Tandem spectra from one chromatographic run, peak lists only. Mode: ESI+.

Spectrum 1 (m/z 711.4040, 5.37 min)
strong (>30%): 199.1062 227.1003 344.1794 397.2441 583.3207
medium (5-30%): 120.0786 197.1259 209.0901 229.1170 230.1143 242.1466 247.1282 263.1381 296.1956 298.1743 326.1717 342.1802 345.1814 345.7081 369.2459 398.2512 427.2701 455.2625 472.2953 496.3142 497.3154 555.3218 584.3257

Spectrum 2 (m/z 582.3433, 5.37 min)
strong (>30%): 211.1431 244.1281
medium (5-30%): 127.0828 130.0477 136.0714 147.0750 155.0798 169.1299 183.1473 197.1291 215.1376 217.1320 223.1550 227.1003 229.1526 230.1535 231.1192 245.1296 246.1295 259.1147 263.1367 302.1429 310.2130 360.1874 399.1955 423.2861 484.2941 512.2757

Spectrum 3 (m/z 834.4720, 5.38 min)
strong (>30%): 230.1128 344.1802 583.3220 725.4197
medium (5-30%): 169.1312 197.1256 199.1070 227.1004 229.1169 244.1278 296.1953 298.1753 331.1610 342.1790 345.1810 395.2611 397.2405 430.2270 455.2614 496.3163 527.2783 555.3278 584.3241 608.3365 626.3499 707.4094 708.4060 726.4177

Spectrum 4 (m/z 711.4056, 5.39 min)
strong (>30%): 199.1065 227.1010 344.1793 397.2438 496.3102 583.3245
medium (5-30%): 197.1254 228.1047 229.1166 242.1467 245.1235 247.1277 296.1965 297.1846 298.1754 326.1701 342.1795 345.1837 369.2486 398.2457 427.2709 454.2279 455.2633 472.2901 497.3148 555.3309 584.3240 593.3646

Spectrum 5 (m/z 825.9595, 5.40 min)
strong (>30%): 227.1012 230.1127 344.1807 583.3210 725.4165
medium (5-30%): 169.1322 197.1275 199.1064 229.1173 244.1281 245.1217 247.1272 296.1952 331.1590 342.1808 345.1805 395.2653 397.2422 430.2313 454.2290 455.2622 472.2906 584.3263 608.3406 626.3494 707.4087 708.4069 726.4229

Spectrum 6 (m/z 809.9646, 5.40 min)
strong (>30%): 263.1371 360.1905
medium (5-30%): 200.1372 264.1407 361.1937 638.3476
weak (<5%): 126.0558 195.1075 197.1279 201.1417 215.1389 228.1339 229.1525 230.1131 245.1122 296.1948 308.1970 325.1867 362.1959 383.2325 391.2328 409.2433 459.2628 537.3005 610.3585 620.3392 621.3474 639.3532

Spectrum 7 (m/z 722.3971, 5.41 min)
strong (>30%): 199.1060 227.1014 298.1767 344.1799 397.2429 496.3085 583.3242
medium (5-30%): 169.1295 171.1112 197.1277 228.1070 229.1171 229.1532 230.1141 247.1290 280.1635 296.1968 297.1841 299.1810 342.1760 345.1832 369.2495 398.2464 455.2664 468.3219 497.3125 584.3326 722.3897

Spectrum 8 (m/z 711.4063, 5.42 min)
strong (>30%): 199.1063 227.1016 344.1794 397.2432 583.3226
medium (5-30%): 169.1320 197.1272 217.1317 228.1037 229.1168 229.1528 245.1239 247.1273 296.1953 297.1909 298.1742 326.1723 342.1799 345.1820 369.2479 398.2465 427.2717 455.2645 472.2911 496.3117 497.3123 555.3311 584.3275

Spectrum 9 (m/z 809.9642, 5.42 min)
strong (>30%): 263.1377 360.1898
medium (5-30%): 264.1419 361.1933 638.3464
weak (<5%): 126.0519 167.1163 169.1312 183.1468 195.1116 197.1270 200.1371 215.1387 228.1324 229.1536 244.1273 245.1281 296.1934 308.1952 325.1858 362.1991 368.2018 383.2268 409.2458 459.2579 537.3030 620.3422 639.3448

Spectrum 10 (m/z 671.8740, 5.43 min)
strong (>30%): 169.1312 197.1269 227.1017 296.1960 344.1807 583.3224
medium (5-30%): 170.1328 199.1060 209.0901 217.1318 228.1033 229.1162 229.1516 245.1249 247.1272 297.1977 342.1793 345.1809 367.2706 395.2647 396.2638 427.2717 455.2652 456.2620 472.2902 492.3264 584.3209 671.8710

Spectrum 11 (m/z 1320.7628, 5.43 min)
strong (>30%): 926.4972 1320.7596
medium (5-30%): 296.1934 395.2619 455.2608 492.3191 583.3273 584.3264 736.4409 849.5295 850.5385 927.5004 928.5062 977.5842 978.5786 1025.5757
weak (<5%): 169.1335 197.1245 297.1981 342.1816 344.1841 367.2707 393.2467 566.3031 682.3911 979.5984 1026.5850 1317.6912

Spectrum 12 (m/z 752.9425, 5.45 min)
strong (>30%): 263.1364 360.1894
medium (5-30%): 195.1134 197.1244 211.1419 215.1372 229.1531 245.1247 264.1405 308.1924 344.1817 361.1932 383.2245 409.2411 622.0179 638.3548 751.4375
weak (<5%): 120.0780 169.1302 183.1475 227.0983 230.1135 244.1280 261.1247 425.2487 459.2614 537.2990 621.3341

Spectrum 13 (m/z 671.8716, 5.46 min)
strong (>30%): 169.1305 197.1288 227.1026 229.1544 245.1201 296.1936 342.1763 344.1773 583.3181
medium (5-30%): 136.0751 171.1502 199.1067 200.1369 209.0864 211.1397 215.1322 217.1301 229.1151 230.1068 244.1273 263.1450 345.1836 367.2680 395.2560 455.2597 472.2787 474.7392 584.3315

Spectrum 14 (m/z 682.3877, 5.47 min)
strong (>30%): 226.1163 263.1357 340.1619 360.1909 453.2626
medium (5-30%): 116.0658 169.1308 173.1324 195.1064 197.1247 198.1211 213.0927 215.1330 227.0919 229.1479 230.1237 244.1275 245.1181 264.1452 296.1861 361.1677 361.2044 365.2021 425.2384 453.2252 635.3530 638.3461 653.3763

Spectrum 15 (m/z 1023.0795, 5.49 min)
strong (>30%): 360.1960
medium (5-30%): 197.1476 229.1418 263.1044 263.1295 263.1562 361.1869 362.1561 453.2956 459.2045 459.2863 636.3015 638.4240 653.2887 653.3579 653.4433 654.3179 654.3647
weak (<5%): 230.1065 264.1738 340.1313 362.2282 453.1913 635.3438 638.3259 638.3582 654.4446 834.5411

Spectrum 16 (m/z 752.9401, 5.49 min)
strong (>30%): 229.1516 263.1346 360.1891
medium (5-30%): 155.0781 183.1476 211.1433 230.1138 244.1278 264.1390 361.1918 383.2272 751.4262
weak (<5%): 169.1298 212.0990 213.0841 215.1381 217.1323 245.1085 252.1326 286.1731 342.1794 377.2220 459.2587 622.0284 627.3544 633.3727 638.3439 653.3108

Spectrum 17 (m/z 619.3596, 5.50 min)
strong (>30%): 185.1360 185.1924 213.1276 213.1903 344.1393 477.9206 478.0681 539.9140 539.9619 540.0958 558.0771 558.1020
medium (5-30%): 185.1644 199.1397 213.1560 227.0628 344.2387 393.9350 394.0073 394.0520 455.1772 455.8969 475.9187 476.0787 557.9122 557.9562 583.2132 583.4302

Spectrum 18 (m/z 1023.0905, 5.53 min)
strong (>30%): 360.1894
medium (5-30%): 263.1371 340.1573 361.1927 459.2520 653.3569
weak (<5%): 195.1130 197.1276 203.1001 226.1162 230.1102 245.1172 264.1396 296.1948 341.1665 362.1927 453.2479 454.2656 522.2599 537.3072 540.2667 583.3246 625.3616 635.3497 638.3561 654.3545 834.4855 933.5392

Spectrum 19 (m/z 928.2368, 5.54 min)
strong (>30%): 227.0986 230.1085 245.1096 344.1744
medium (5-30%): 197.1240 199.1076 215.1353 227.0625 229.1511 230.1518 244.1264 279.1290 326.1640 342.1715 345.1813 360.1941 408.1825 409.1924 424.2996 455.2433 583.3095 584.3452 638.3657 654.3237 669.4269 827.4021 892.2710 926.4832

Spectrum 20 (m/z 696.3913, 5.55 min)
strong (>30%): 200.1387 245.1124 583.3239
medium (5-30%): 120.0781 169.1302 183.1110 183.1485 195.1113 197.1266 228.1335 229.1518 246.1157 296.1965 308.1951 342.1802 355.1594 358.2112 409.2458 427.2726 455.2661 456.2689 472.2897 537.3012 584.3304 620.3430 621.3434 638.3511 639.3549

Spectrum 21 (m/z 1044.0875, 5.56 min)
strong (>30%): 245.1119 583.3245 827.4303
medium (5-30%): 246.1143 342.1798 355.1606 373.1699 455.2652 584.3246 828.4341 829.4364 865.4772 1032.6157
weak (<5%): 148.0605 308.1960 356.1511 456.2641 472.2899 486.2686 555.3299 585.3265 638.3494 682.3882 764.4343 866.4763 926.4978 933.5392 1033.6194

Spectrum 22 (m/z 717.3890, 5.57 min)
strong (>30%): 169.1308 229.1517 245.1135 381.2116 409.2051 508.2741 583.3232
medium (5-30%): 120.0789 183.1459 217.1326 227.1046 230.1111 230.1581 244.1265 263.1402 268.2023 310.1344 326.2074 342.1825 344.1793 425.2183 455.2628 456.2623 472.2917 509.2833 555.3251 584.3317 607.3397

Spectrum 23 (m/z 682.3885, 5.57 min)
strong (>30%): 226.1162 263.1379 360.1921
medium (5-30%): 155.0812 169.1321 173.1288 197.1263 198.1275 200.1407 211.1401 215.1387 217.1333 227.0982 228.1318 229.1500 230.1118 245.1269 264.1426 296.2009 337.2201 340.1646 342.2014 344.1807 361.1953 453.2474 537.3077 583.3258 653.3643

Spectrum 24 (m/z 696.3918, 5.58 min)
strong (>30%): 200.1379 245.1118
medium (5-30%): 120.0784 148.0603 155.1157 195.1114 197.1274 217.1323 228.1323 246.1147 308.1957 314.1838 342.1793 409.2468 427.2682 455.2632 456.2673 472.2901 486.2713 537.3004 555.3272 583.3209 584.3243 638.3499
weak (<5%): 169.1315 296.1947 343.1832 639.3583

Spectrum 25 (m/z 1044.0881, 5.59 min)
strong (>30%): 245.1117 583.3219 827.4286
medium (5-30%): 246.1151 342.1793 355.1607 373.1698 455.2646 584.3260 828.4326 865.4783 1032.6112
weak (<5%): 200.1380 228.1323 308.1954 356.1465 427.2661 456.2665 472.2890 486.2632 537.3061 555.3292 638.3533 682.3891 829.4327 926.5004 933.5444 1033.6201

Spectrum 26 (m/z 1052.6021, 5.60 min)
strong (>30%): 245.1119 827.4297
medium (5-30%): 200.1368 228.1323 246.1156 342.1786 355.1578 373.1686 455.2625 583.3226 584.3238 638.3533 828.4299 941.0084 941.5142 942.0173 1032.6069
weak (<5%): 148.0588 209.0915 308.1916 325.1889 356.1481 472.2890 818.9615 865.4901 926.5027 942.5225 1033.6305

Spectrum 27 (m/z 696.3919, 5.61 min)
strong (>30%): 200.1380 245.1128
medium (5-30%): 120.0783 155.1176 167.1161 183.1122 195.1121 197.1261 209.0918 211.1431 217.1326 228.1321 246.1169 308.1961 342.1801 355.1590 358.2087 409.2408 427.2706 455.2636 472.2900 486.2674 537.3037 583.3237 584.3246 620.3403 638.3517 639.3552

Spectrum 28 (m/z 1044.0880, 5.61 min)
strong (>30%): 245.1112 583.3234 827.4280
medium (5-30%): 246.1139 342.1784 373.1707 455.2650 584.3255 638.3505 828.4321 865.4837 1032.6150
weak (<5%): 148.0595 209.0890 308.1928 355.1605 356.1448 409.2427 472.2908 486.2694 555.3267 585.3264 682.3926 829.4371 866.4810 926.4937 933.5398 1033.6124

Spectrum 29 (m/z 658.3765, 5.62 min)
strong (>30%): 245.1127 342.1817 583.3203
medium (5-30%): 120.0781 126.0542 169.1329 183.1464 188.0699 195.1142 197.1271 211.1416 217.1294 227.0999 229.1520 242.1466 296.1991 308.1944 343.1889 367.2141 427.2722 455.2637 472.2898 486.2712 537.3100 555.3256 584.3218 620.3326 638.3540

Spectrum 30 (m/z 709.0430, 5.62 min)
strong (>30%): 200.1369 632.9982 633.3320
medium (5-30%): 86.0945 126.0517 141.1007 155.1154 169.1314 183.1116 183.1474 197.1222 201.1375 211.1427 215.1385 228.1343 229.1509 230.1142 245.1151 308.1969 312.1933 409.2487 425.2013 583.3228 597.2737 600.9754 601.3082 633.6658 633.9994

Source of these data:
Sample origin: Staphylococcus aureus
MS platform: impact
Method: positive polarity, MS2
Strain: LAC
Medium: CA-MHB
Time: 0.5 h
Dataset: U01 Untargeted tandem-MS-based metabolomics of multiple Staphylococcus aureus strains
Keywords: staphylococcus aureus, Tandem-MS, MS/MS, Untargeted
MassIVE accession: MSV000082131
